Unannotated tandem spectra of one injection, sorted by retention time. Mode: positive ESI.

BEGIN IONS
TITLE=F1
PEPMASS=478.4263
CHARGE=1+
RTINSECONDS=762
186.1491 999
154.1228 658
109.1013 113
95.0856 40
137.0963 36
446.3986 36
119.0858 27
81.0697 24
214.1806 23
182.1538 20
END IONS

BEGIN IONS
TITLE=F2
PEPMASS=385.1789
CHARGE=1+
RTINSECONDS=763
385.1795 999
345.1374 37
245.0856 37
111.9138 35
110.9586 33
147.8745 33
83.8684 28
END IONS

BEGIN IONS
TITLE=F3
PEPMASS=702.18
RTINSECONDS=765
91.0575 999
299.0615 977
371.0645 878
359.0290 701
355.0705 701
167.0556 628
445.0839 528
415.0375 524
285.0096 488
239.0954 464
END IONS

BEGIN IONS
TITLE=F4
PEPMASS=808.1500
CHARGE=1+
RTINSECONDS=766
91.0575 999
445.0837 949
181.0712 584
713.0557 559
359.0293 478
167.0555 468
107.0525 463
608.9910 399
477.0729 356
357.0132 275
END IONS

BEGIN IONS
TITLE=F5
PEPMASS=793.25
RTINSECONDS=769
446.0841 999
359.0291 858
91.0574 849
445.0840 728
360.0297 625
299.0613 492
237.0795 462
167.0557 367
300.0618 363
356.0703 346
END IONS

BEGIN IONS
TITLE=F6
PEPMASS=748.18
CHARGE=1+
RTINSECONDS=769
653.0897 999
91.0575 846
181.0713 728
460.9507 691
167.0558 680
371.0660 548
237.0791 400
549.0224 335
107.0525 334
163.0606 311
END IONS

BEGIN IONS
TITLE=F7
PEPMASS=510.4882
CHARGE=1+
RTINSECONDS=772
226.1806 999
180.1749 530
478.4626 450
270.3157 406
208.1700 137
85.1013 113
268.3002 85
124.1125 63
163.1490 61
107.0859 46
END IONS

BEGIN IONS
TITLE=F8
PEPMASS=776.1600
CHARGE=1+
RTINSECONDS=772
445.0841 999
371.0652 932
359.0293 828
91.0575 493
181.0715 297
167.0554 262
357.0129 254
107.0525 196
418.9945 176
355.0687 163
END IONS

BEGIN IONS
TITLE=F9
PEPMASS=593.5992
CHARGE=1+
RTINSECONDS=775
310.3103 999
309.3264 304
327.3369 222
593.5938 124
END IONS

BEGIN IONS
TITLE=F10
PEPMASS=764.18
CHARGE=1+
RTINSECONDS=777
299.0615 999
91.0574 698
225.0431 460
355.0703 460
415.0375 390
223.0637 373
359.0294 344
344.9769 336
285.0096 262
167.0557 218
END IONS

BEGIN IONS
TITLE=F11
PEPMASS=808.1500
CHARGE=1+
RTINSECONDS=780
445.0842 999
359.0292 502
477.0742 445
357.0133 308
403.0555 307
91.0575 264
107.0524 237
181.0712 218
344.9772 182
431.0314 177
END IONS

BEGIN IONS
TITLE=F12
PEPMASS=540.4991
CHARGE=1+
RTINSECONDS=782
239.2372 999
267.2320 729
323.2948 499
97.1013 361
221.2266 350
109.1014 341
95.0856 276
123.1169 235
83.0857 160
111.1169 159
END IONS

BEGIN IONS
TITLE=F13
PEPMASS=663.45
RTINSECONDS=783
495.2663 999
551.3290 583
439.2037 546
383.1411 361
607.3918 350
327.0781 212
663.4470 82
END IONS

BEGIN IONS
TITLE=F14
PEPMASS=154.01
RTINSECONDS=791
90.0009 999
112.9668 971
101.0111 718
89.0021 465
84.9599 450
99.0061 431
130.9775 330
113.0169 294
98.0074 176
119.9574 172
END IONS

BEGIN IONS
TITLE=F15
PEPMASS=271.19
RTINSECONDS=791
193.1589 999
221.1539 607
83.0858 575
175.1485 419
113.0598 278
143.1068 267
135.1169 252
137.1326 170
239.1643 161
257.1749 161
END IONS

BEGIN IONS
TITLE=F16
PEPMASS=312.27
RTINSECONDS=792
312.2684 999
248.9007 211
192.9110 100
266.9111 94
84.9599 92
247.9041 76
220.9057 51
265.9145 50
174.9004 42
210.9218 42
END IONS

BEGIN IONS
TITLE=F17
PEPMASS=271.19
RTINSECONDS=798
193.1589 999
221.1539 607
83.0857 531
175.1483 341
113.0598 295
143.1068 281
135.1168 200
257.1750 184
137.1326 177
239.1642 143
END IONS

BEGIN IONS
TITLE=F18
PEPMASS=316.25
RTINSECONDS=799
270.8593 999
209.8768 655
292.8891 642
220.9064 592
237.8714 591
257.1755 591
252.8481 524
242.8658 509
225.8852 497
122.9127 479
END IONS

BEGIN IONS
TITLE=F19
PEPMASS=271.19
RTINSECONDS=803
193.1588 999
221.1539 576
83.0857 524
175.1484 356
113.0598 287
143.1068 270
135.1169 235
257.1747 187
137.1326 169
239.1643 169
END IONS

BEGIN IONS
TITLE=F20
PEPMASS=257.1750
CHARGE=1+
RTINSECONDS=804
193.1589 999
221.1539 784
239.1646 624
83.0857 456
175.1483 453
135.1169 283
113.0597 208
109.1012 184
137.1328 167
163.1117 151
END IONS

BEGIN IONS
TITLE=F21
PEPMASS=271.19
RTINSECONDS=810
193.1589 999
221.1540 607
83.0857 495
175.1483 375
113.0598 286
143.1067 260
135.1169 232
257.1752 218
137.1326 193
239.1649 154
END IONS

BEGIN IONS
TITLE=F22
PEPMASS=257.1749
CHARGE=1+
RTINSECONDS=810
193.1589 999
221.1539 767
239.1645 645
83.0858 444
175.1483 435
135.1169 319
109.1013 223
137.0963 190
121.1014 174
113.0598 172
END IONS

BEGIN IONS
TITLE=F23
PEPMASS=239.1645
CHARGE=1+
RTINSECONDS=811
193.1590 999
105.0337 728
163.0757 713
221.1539 705
109.1015 590
239.1646 551
175.1485 549
83.0857 513
135.1170 373
121.1015 368
END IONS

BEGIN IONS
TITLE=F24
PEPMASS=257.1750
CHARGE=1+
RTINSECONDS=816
193.1589 999
221.1540 679
239.1646 601
83.0858 414
175.1485 400
135.1169 301
109.1013 198
113.0597 172
137.0964 157
137.1325 151
END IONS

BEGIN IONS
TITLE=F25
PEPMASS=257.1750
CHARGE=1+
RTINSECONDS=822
193.1589 999
221.1541 775
239.1646 534
175.1484 476
83.0858 445
135.1169 340
109.1014 234
113.0600 206
163.1118 195
121.1013 189
END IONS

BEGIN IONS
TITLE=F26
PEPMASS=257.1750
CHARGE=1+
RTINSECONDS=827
193.1590 999
221.1539 694
239.1643 635
175.1485 406
83.0858 381
135.1170 314
109.1013 210
121.1013 193
113.0596 192
163.1120 170
END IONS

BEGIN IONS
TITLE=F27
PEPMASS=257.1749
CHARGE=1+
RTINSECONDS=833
193.1588 999
221.1538 773
239.1644 646
83.0857 482
175.1482 422
135.1169 244
109.1013 214
113.0598 202
163.1118 184
121.1013 166
END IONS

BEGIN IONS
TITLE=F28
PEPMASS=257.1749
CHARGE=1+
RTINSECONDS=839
193.1590 999
221.1541 812
239.1644 567
83.0857 446
175.1484 424
135.1169 244
109.1012 212
163.1118 160
113.0599 158
121.1013 135
END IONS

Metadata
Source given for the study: environmental samples
Acquired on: Q Exactive
Preparation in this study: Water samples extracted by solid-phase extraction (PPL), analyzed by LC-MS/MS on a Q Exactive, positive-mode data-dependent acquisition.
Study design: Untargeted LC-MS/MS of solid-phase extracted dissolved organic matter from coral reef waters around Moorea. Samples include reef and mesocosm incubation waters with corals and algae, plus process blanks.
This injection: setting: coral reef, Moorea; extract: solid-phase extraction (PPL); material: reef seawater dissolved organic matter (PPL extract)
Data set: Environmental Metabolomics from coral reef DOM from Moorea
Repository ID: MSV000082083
